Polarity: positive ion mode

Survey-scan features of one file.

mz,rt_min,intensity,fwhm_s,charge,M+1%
523.494,15.12,1.5e1,4,-,-
470.464,15.12,1.5e1,3,-,-
159.969,15.12,1.0e1,6,-,-
248.869,15.12,1.0e1,5,-,-
541.206,15.13,3.9e1,9,-,-
453.782,15.13,3.6e1,16,-,-
137.966,15.13,2.0e1,9,-,-
224.992,15.13,1.6e1,19,-,-
188.987,15.13,1.4e1,4,-,-
698.643,15.13,1.2e1,3,-,-
522.497,15.14,3.6e1,8,-,-
632.622,15.14,1.9e1,3,-,-
518.480,15.14,1.6e1,5,-,-
542.201,15.14,1.5e1,5,-,-
530.467,15.14,1.3e1,7,-,-
102.509,15.14,1.3e1,32,-,-
140.964,15.15,3.5e1,10,-,-
524.511,15.15,3.2e1,4,-,-
620.610,15.15,2.5e1,4,-,-
498.510,15.15,2.2e1,10,-,-
621.629,15.15,1.9e1,5,-,-
567.565,15.15,1.8e1,4,-,-
538.197,15.15,1.4e1,6,-,-
560.380,15.15,1.4e1,8,-,-
572.511,15.15,1.4e1,7,-,-
245.883,15.15,4.3e1,10,-,-
574.532,15.15,2.4e1,12,-,-
494.475,15.15,2.4e1,6,-,-
103.960,15.15,2.0e1,11,-,-
662.668,15.15,1.8e1,3,-,-
183.967,15.15,1.7e1,4,-,-
927.256,15.15,1.1e1,5,-,-
158.970,15.16,3.8e1,5,-,-
508.492,15.16,2.9e1,6,-,-
595.584,15.16,2.1e1,4,-,-
128.959,15.16,1.8e1,8,-,-
639.159,15.16,1.6e1,6,-,-
304.900,15.16,1.0e1,4,-,-
559.385,15.17,3.9e1,5,-,-
515.359,15.17,3.7e1,7,-,-
568.572,15.17,3.2e1,6,-,-
634.634,15.17,2.4e1,7,-,-
313.908,15.17,2.2e1,7,-,-
632.610,15.17,2.1e1,4,-,-
483.472,15.17,1.1e1,11,-,-
506.472,15.18,2.4e1,6,-,-
125.974,15.18,2.0e1,11,-,-
656.628,15.18,1.8e1,6,-,-
124.969,15.18,1.6e1,7,-,-
467.275,15.18,1.2e1,7,-,-
600.559,15.18,1.2e1,3,-,-
101.071,15.19,4.9e1,22,-,-
142.993,15.19,4.5e1,8,-,-
101.010,15.19,3.9e1,27,-,-
512.517,15.19,3.0e1,8,-,-
594.601,15.19,2.8e1,8,-,-
650.659,15.19,2.2e1,6,-,-
167.986,15.19,2.2e1,5,-,-
110.522,15.19,1.9e1,5,-,-
480.459,15.19,1.8e1,5,-,-
314.278,15.19,1.5e1,12,-,-
603.569,15.19,1.1e1,3,-,-
536.517,15.20,3.7e1,6,1,46
646.611,15.20,2.5e1,3,-,-
610.624,15.20,2.4e1,7,-,-
676.675,15.20,1.8e1,10,-,-
549.521,15.20,1.7e1,10,-,-
185.988,15.20,1.7e1,7,-,-
533.484,15.20,1.3e1,5,-,-
587.533,15.20,1.1e1,4,-,-
224.987,15.20,1.2e1,5,-,-
169.984,15.20,1.2e1,7,-,-
114.016,15.21,3.1e1,29,-,-
648.637,15.21,2.7e1,11,-,-
565.546,15.21,2.0e1,5,-,-
472.338,15.21,1.4e1,5,-,-
244.884,15.21,1.4e1,4,-,-
456.450,15.21,1.1e1,5,-,-
578.566,15.22,4.1e1,7,-,-
510.390,15.22,2.6e1,5,-,-
526.545,15.22,2.2e1,3,-,-
616.578,15.22,2.0e1,6,-,-
111.773,15.22,1.1e1,3,-,-
101.508,15.23,4.4e1,30,-,-
638.660,15.23,2.5e1,10,-,-
595.602,15.23,2.1e1,3,-,-
102.506,15.23,1.2e1,7,-,-
652.661,15.23,1.2e1,5,-,-
552.553,15.24,3.9e1,17,-,-
496.485,15.24,2.9e1,10,-,-
498.501,15.24,2.3e1,10,-,-
272.896,15.24,1.1e1,4,-,-
538.534,15.25,4.0e1,15,-,-
539.198,15.25,3.5e1,6,-,-
568.586,15.25,2.7e1,6,-,-
256.914,15.25,1.8e1,3,-,-
617.575,15.25,1.2e1,6,-,-
112.084,15.25,1.2e1,5,-,-
138.981,15.26,4.4e1,20,-,-
618.594,15.26,2.9e1,11,-,-
527.545,15.26,1.8e1,8,-,-
651.657,15.26,1.7e1,4,-,-
495.468,15.26,1.7e1,8,-,-
518.472,15.26,1.5e1,4,-,-
541.565,15.26,1.5e1,7,-,-
492.456,15.26,1.4e1,5,-,-
485.294,15.26,1.3e1,4,-,-
622.627,15.26,3.1e1,18,-,-
624.637,15.26,2.8e1,6,-,-
158.970,15.26,2.7e1,3,-,-
575.543,15.26,1.7e1,9,-,-
690.675,15.26,1.7e1,4,-,-
664.663,15.26,1.6e1,4,-,-
497.489,15.26,1.5e1,5,-,-
605.593,15.26,1.5e1,3,-,-
597.626,15.26,1.4e1,5,-,-
578.569,15.27,3.5e1,5,-,-
526.530,15.27,3.4e1,8,-,-
546.501,15.27,3.0e1,3,-,-
163.991,15.27,2.8e1,5,-,-
182.194,15.27,1.3e1,7,-,-
544.482,15.27,1.3e1,3,-,-
610.621,15.28,3.0e1,3,-,-
156.992,15.28,2.6e1,16,-,-
167.990,15.28,2.6e1,8,-,-
583.586,15.28,1.4e1,3,-,-
597.613,15.28,1.3e1,5,-,-
112.966,15.28,1.1e1,5,-,-
145.961,15.29,4.6e1,4,-,-
579.568,15.29,2.8e1,9,-,-
245.878,15.29,2.7e1,5,-,-
494.469,15.29,2.4e1,5,-,-
634.632,15.30,3.0e1,5,-,-
644.607,15.30,2.4e1,13,-,-
715.197,15.30,2.3e1,4,-,-
563.541,15.30,1.9e1,13,-,-
549.509,15.30,1.7e1,6,-,-
284.916,15.31,3.7e1,11,-,-
560.516,15.31,3.0e1,13,-,-
111.974,15.31,2.0e1,5,-,-
472.328,15.31,1.9e1,6,-,-
306.891,15.31,1.6e1,7,-,-
428.308,15.31,1.5e1,6,-,-
505.250,15.31,4.4e1,8,-,-
590.575,15.31,3.2e1,4,-,-
494.813,15.31,3.0e1,25,-,-
140.962,15.31,2.8e1,5,-,-
565.558,15.31,2.5e1,6,-,-
413.269,15.31,2.1e1,5,-,-
577.548,15.31,1.9e1,10,-,-
567.577,15.31,1.8e1,3,-,-
109.519,15.31,1.7e1,6,-,-
523.501,15.31,1.5e1,3,-,-
522.509,15.32,3.7e1,9,-,-
608.611,15.32,3.2e1,10,-,-
468.459,15.32,1.7e1,3,-,-
533.472,15.32,1.6e1,7,-,-
111.864,15.32,1.2e1,6,-,-
673.655,15.32,1.1e1,6,-,-
647.630,15.32,1.0e1,7,-,-
510.500,15.33,4.5e1,7,-,-
539.213,15.33,3.2e1,10,-,-
649.649,15.33,2.0e1,4,-,-
581.591,15.33,1.9e1,9,-,-
182.191,15.33,1.3e1,7,-,-
454.437,15.33,1.0e1,4,-,-
138.980,15.34,3.9e1,4,-,-
163.994,15.34,3.6e1,9,-,-
588.551,15.34,3.4e1,5,-,-
562.533,15.34,3.4e1,9,-,-
541.203,15.34,3.0e1,6,-,-
284.912,15.34,2.9e1,10,-,-
117.963,15.34,2.8e1,13,-,-
167.990,15.34,2.6e1,8,-,-
630.601,15.34,2.5e1,8,-,-
114.018,15.34,2.4e1,8,-,-
621.620,15.34,1.9e1,4,-,-
561.527,15.34,1.5e1,5,-,-
646.624,15.35,3.7e1,14,-,-
563.533,15.35,2.2e1,5,-,-
607.599,15.35,2.1e1,6,-,-
553.561,15.35,1.8e1,9,-,-
656.601,15.35,1.6e1,5,-,-
399.313,15.35,1.0e1,3,-,-
590.564,15.36,4.3e1,7,-,-
508.494,15.36,3.1e1,5,-,-
582.606,15.36,2.9e1,5,-,-
511.514,15.36,2.0e1,3,-,-
623.632,15.36,2.0e1,11,-,-
528.555,15.36,1.9e1,9,-,-
480.458,15.36,1.8e1,10,-,-
633.623,15.36,1.6e1,5,-,-
525.522,15.36,1.6e1,6,-,-
544.489,15.36,1.6e1,5,-,-
449.271,15.36,1.1e1,4,-,-
594.603,15.36,4.0e1,6,-,-
559.382,15.36,2.3e1,9,-,-
572.530,15.36,2.0e1,5,-,-
612.650,15.36,1.3e1,4,-,-
612.550,15.36,1.2e1,3,-,-
241.887,15.37,4.6e1,21,-,-
620.614,15.37,4.1e1,11,-,-
550.529,15.37,4.1e1,5,-,-
183.968,15.37,2.3e1,10,-,-
256.912,15.37,1.5e1,4,-,-
678.677,15.37,1.4e1,5,-,-
457.300,15.37,1.2e1,5,-,-
653.686,15.37,1.0e1,4,-,-
540.546,15.38,3.7e1,11,-,-
576.554,15.38,3.5e1,12,-,-
634.623,15.38,3.5e1,8,-,-
660.640,15.38,3.2e1,12,-,-
520.489,15.38,3.1e1,10,1,46
428.309,15.38,3.0e1,5,-,-
422.354,15.38,1.7e1,5,-,-
651.669,15.38,1.5e1,5,-,-
564.550,15.39,5.2e1,5,-,-
589.544,15.39,1.2e1,6,-,-
594.592,15.40,4.1e1,9,-,-
618.604,15.40,2.9e1,9,-,-
614.567,15.40,2.0e1,5,-,-
258.895,15.40,1.8e1,8,-,-
111.968,15.40,1.3e1,8,-,-
608.621,15.41,4.1e1,5,-,-
522.499,15.41,3.0e1,10,-,-
512.510,15.41,2.9e1,5,-,-
662.661,15.41,2.7e1,8,-,-
603.567,15.41,1.8e1,6,-,-
542.551,15.41,1.5e1,4,-,-
113.519,15.41,1.4e1,10,-,-
304.897,15.41,1.2e1,3,-,-
165.992,15.42,4.8e1,7,-,-
610.632,15.42,3.7e1,12,-,-
648.645,15.42,2.8e1,8,-,-
664.680,15.42,2.1e1,3,-,-
597.627,15.42,1.9e1,4,-,-
506.467,15.42,1.9e1,9,1,47
156.990,15.42,1.5e1,3,-,-
657.616,15.42,1.2e1,5,-,-
146.983,15.42,3.0e1,12,-,-
110.519,15.42,2.2e1,21,-,-
593.589,15.42,2.2e1,5,-,-
506.482,15.42,2.1e1,10,-,-
137.967,15.42,2.0e1,15,-,-
561.536,15.42,1.9e1,4,-,-
661.642,15.42,1.8e1,6,-,-
639.652,15.42,1.6e1,8,-,-
700.683,15.42,1.0e1,4,-,-
622.625,15.43,4.3e1,4,-,-
648.653,15.43,3.3e1,4,-,-
508.272,15.43,2.2e1,8,-,-
632.618,15.44,3.5e1,8,-,-
637.656,15.44,2.4e1,6,-,-
676.681,15.44,2.1e1,2,-,-
665.677,15.44,1.6e1,2,-,-
514.539,15.44,1.2e1,5,-,-
541.562,15.44,1.2e1,4,-,-
568.583,15.45,3.2e1,6,-,-
494.806,15.45,2.6e1,6,-,-
539.536,15.45,2.2e1,10,-,-
523.495,15.45,2.2e1,6,-,-
183.968,15.45,2.2e1,5,-,-
117.962,15.45,2.1e1,8,-,-
178.989,15.45,1.4e1,4,-,-
698.666,15.45,1.4e1,2,-,-
306.893,15.45,1.2e1,4,-,-
540.546,15.46,4.4e1,5,-,-
140.965,15.46,3.4e1,4,-,-
560.522,15.46,3.2e1,5,-,-
574.528,15.46,2.7e1,5,-,-
100.961,15.46,2.0e1,4,-,-
159.969,15.46,1.6e1,4,-,-
616.579,15.47,2.8e1,5,-,-
609.624,15.47,2.5e1,6,-,-
638.663,15.47,2.4e1,4,-,-
273.166,15.47,1.9e1,15,-,-
533.491,15.47,1.6e1,10,-,-
558.504,15.47,1.6e1,10,-,-
612.533,15.47,1.4e1,5,-,-
182.187,15.47,1.1e1,3,-,-
588.555,15.47,3.5e1,8,-,-
287.896,15.47,1.6e1,9,-,-
102.129,15.47,1.6e1,20,-,-
519.474,15.47,1.3e1,6,-,-
927.241,15.47,1.3e1,3,-,-
207.022,15.47,1.1e1,6,-,-
109.022,15.47,1.1e1,5,-,-
240.893,15.47,1.0e1,8,-,-
471.325,15.48,3.8e1,6,-,-
520.479,15.48,2.6e1,5,-,-
494.474,15.48,2.5e1,7,-,-
577.550,15.48,2.1e1,7,-,-
567.570,15.48,2.0e1,5,-,-
579.576,15.48,2.0e1,4,-,-
541.205,15.48,1.8e1,7,-,-
656.610,15.48,1.6e1,5,-,-
714.688,15.48,1.4e1,7,-,-
524.520,15.49,4.5e1,15,-,-
633.613,15.49,1.9e1,6,-,-
625.655,15.49,1.6e1,5,-,-
634.638,15.50,4.2e1,3,-,-
508.486,15.50,3.3e1,10,-,-
512.521,15.50,2.8e1,9,-,-
138.981,15.50,2.8e1,5,-,-
600.553,15.50,2.5e1,9,-,-
614.573,15.50,2.5e1,5,-,-
128.954,15.50,1.6e1,19,-,-
456.450,15.50,1.5e1,5,-,-
369.294,15.50,1.2e1,7,-,-
142.991,15.51,4.5e1,6,-,-
620.610,15.51,4.4e1,8,-,-
165.990,15.51,4.1e1,7,-,-
590.574,15.51,3.6e1,5,-,-
158.964,15.51,3.2e1,9,-,-
183.972,15.51,2.4e1,8,-,-
576.551,15.52,5.1e1,9,-,-
538.538,15.52,5.0e1,11,1,49
526.537,15.52,4.3e1,15,-,-
579.568,15.52,2.4e1,4,-,-
649.653,15.52,1.6e1,4,-,-
663.673,15.52,1.6e1,5,-,-
524.513,15.53,4.7e1,7,-,-
562.537,15.53,4.2e1,13,-,-
165.994,15.53,4.2e1,15,-,-
634.629,15.53,3.7e1,4,1,65
534.495,15.53,3.4e1,5,-,-
484.489,15.53,2.4e1,8,-,-
572.519,15.53,2.3e1,6,-,-
178.993,15.53,1.3e1,4,-,-
520.492,15.53,2.2e1,2,-,-
313.913,15.53,1.1e1,5,-,-
578.561,15.54,4.8e1,5,-,-
570.503,15.54,1.5e1,7,-,-
497.488,15.54,1.3e1,3,-,-
122.964,15.54,1.2e1,3,-,-
624.641,15.55,3.3e1,9,-,-
140.962,15.55,2.7e1,6,-,-
664.656,15.55,2.4e1,3,1,55
245.884,15.55,2.3e1,7,-,-
492.452,15.55,1.6e1,5,-,-
547.505,15.55,1.6e1,7,-,-
169.981,15.55,1.0e1,5,-,-
622.639,15.56,3.7e1,3,-,-
582.600,15.56,3.2e1,5,-,-
642.592,15.56,2.5e1,5,-,-
591.564,15.56,2.5e1,4,-,-
494.812,15.56,2.4e1,7,-,-
146.981,15.56,2.3e1,7,-,-
103.958,15.56,2.3e1,23,-,-
631.607,15.56,2.0e1,8,-,-
659.623,15.56,1.6e1,5,-,-
505.258,15.57,2.3e1,9,-,-
674.646,15.57,2.2e1,3,-,-
511.503,15.57,1.8e1,8,-,-
506.462,15.57,1.7e1,5,-,-
648.648,15.58,3.1e1,3,-,-
101.507,15.58,2.9e1,17,-,-
102.129,15.58,1.3e1,7,-,-
124.088,15.58,1.1e1,5,-,-
590.565,15.58,4.5e1,4,-,-
520.487,15.58,2.5e1,3,-,-
525.522,15.58,2.0e1,4,-,-
301.145,15.58,2.0e1,11,-,-
156.992,15.58,1.9e1,5,-,-
341.913,15.58,1.4e1,9,-,-
413.271,15.59,3.2e1,8,-,-
644.614,15.59,2.8e1,6,-,-
383.275,15.59,2.7e1,8,-,-
556.581,15.59,1.8e1,6,-,-
507.472,15.59,1.3e1,6,-,-
540.546,15.60,4.6e1,8,-,-
562.530,15.60,4.6e1,5,-,-
522.507,15.60,4.3e1,10,-,-
630.606,15.60,3.5e1,2,-,-
142.994,15.60,3.4e1,6,-,-
508.268,15.60,1.7e1,9,-,-
544.473,15.60,1.2e1,5,-,-
565.548,15.61,3.2e1,7,-,-
628.592,15.61,2.7e1,5,-,-
623.623,15.61,2.5e1,5,-,-
676.661,15.61,2.1e1,5,-,-
527.534,15.61,1.8e1,5,-,-
569.582,15.61,1.8e1,8,-,-
677.672,15.61,1.5e1,4,-,-
112.972,15.61,1.4e1,5,-,-
224.989,15.61,1.1e1,5,-,-
102.508,15.61,1.1e1,5,-,-
627.575,15.61,1.0e1,5,-,-
634.623,15.62,4.5e1,3,-,-
241.889,15.62,3.4e1,5,-,-
616.587,15.62,3.3e1,8,-,-
555.568,15.62,2.4e1,6,-,-
581.586,15.62,2.1e1,11,-,-
663.675,15.62,2.0e1,4,-,-
514.536,15.62,1.8e1,10,-,-
716.706,15.62,1.6e1,4,-,-
534.503,15.63,3.8e1,10,-,-
650.661,15.63,3.8e1,10,-,-
588.555,15.63,3.5e1,5,-,-
595.595,15.63,3.2e1,15,-,-
